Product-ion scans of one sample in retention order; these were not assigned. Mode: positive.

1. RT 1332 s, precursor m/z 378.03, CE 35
309.98   100

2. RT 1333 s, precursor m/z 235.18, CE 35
86.08   100

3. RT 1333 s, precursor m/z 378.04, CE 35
310.00   100

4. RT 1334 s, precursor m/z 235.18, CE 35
86.17   100

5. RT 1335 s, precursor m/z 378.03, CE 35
309.98   100

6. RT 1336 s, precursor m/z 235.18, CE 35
86.10   100

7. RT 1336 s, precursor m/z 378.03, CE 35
310.01   100

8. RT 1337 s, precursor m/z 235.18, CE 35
86.11   100

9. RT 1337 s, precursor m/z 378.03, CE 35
309.95   100

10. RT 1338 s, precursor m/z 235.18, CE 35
86.10   100

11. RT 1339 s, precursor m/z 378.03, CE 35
309.99   100

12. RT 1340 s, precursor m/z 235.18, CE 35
86.11   100

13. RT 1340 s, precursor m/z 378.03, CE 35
309.95   100

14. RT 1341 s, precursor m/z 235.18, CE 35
86.12   100

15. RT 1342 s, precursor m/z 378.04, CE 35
309.95   100

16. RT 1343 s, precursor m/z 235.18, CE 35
86.12   100

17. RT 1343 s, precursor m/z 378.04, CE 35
309.97   100

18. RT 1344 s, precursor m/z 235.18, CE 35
86.08   100

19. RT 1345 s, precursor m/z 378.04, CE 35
309.96   100

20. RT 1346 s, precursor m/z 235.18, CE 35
86.09   100

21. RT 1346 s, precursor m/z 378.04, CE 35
309.96   100

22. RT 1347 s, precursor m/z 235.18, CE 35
86.09   100

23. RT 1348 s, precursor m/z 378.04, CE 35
309.97   100

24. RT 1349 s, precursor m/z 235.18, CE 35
86.10   100

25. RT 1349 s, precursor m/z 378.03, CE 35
309.98   100

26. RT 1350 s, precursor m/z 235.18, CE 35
86.10   100

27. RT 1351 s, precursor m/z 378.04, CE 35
309.98   100

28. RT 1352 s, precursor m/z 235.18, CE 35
86.13   100

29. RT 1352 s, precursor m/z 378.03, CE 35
309.95   100

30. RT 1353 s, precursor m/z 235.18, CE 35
86.11   100

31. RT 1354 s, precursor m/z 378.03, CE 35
309.96   100

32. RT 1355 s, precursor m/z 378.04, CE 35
309.97   100

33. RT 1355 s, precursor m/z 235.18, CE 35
86.11   100

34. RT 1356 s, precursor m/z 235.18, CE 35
86.08   100

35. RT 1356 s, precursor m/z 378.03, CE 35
309.97   100

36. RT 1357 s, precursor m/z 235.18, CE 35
86.11   100

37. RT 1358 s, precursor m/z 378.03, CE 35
309.96   100

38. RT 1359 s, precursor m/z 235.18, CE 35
86.11   100

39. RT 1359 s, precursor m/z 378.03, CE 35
310.00   100

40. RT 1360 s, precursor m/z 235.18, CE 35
86.08   100

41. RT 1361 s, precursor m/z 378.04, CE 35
309.96   100

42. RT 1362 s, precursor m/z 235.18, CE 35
86.08   100

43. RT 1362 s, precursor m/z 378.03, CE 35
309.95   100

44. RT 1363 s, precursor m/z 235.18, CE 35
86.10   100

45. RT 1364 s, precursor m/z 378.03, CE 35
309.97   100

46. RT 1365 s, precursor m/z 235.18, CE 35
86.10   100

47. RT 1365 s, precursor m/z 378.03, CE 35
309.98   100

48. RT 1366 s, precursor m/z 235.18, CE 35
86.11   100

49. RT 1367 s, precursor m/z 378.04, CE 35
309.96   100

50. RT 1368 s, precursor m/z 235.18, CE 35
86.12   100

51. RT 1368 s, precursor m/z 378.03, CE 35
309.97   100

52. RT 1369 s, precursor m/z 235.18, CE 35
86.09   100

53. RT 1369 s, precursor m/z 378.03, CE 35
309.94   100

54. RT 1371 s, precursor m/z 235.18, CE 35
86.10   100

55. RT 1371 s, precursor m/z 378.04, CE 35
309.98   100

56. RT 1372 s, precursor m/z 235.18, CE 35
86.11   100

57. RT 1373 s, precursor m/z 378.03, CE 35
309.97   100

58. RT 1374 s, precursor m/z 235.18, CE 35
86.09   100

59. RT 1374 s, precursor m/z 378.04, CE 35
309.97   100

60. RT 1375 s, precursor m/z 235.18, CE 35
86.10   100

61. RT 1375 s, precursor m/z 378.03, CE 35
309.97   100

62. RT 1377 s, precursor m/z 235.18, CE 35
86.11   100

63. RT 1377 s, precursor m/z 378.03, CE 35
309.96   100

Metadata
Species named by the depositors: Hevea brasiliensis
MS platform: LTQ-FT (Thermo Fisher Scientific)
Run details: isolate: KDRI2022_MSR1_SSP002; organism: Hevea brasiliensis; tissue: leaf
Project: Hevea brasiliensis leaf metabolite analysis
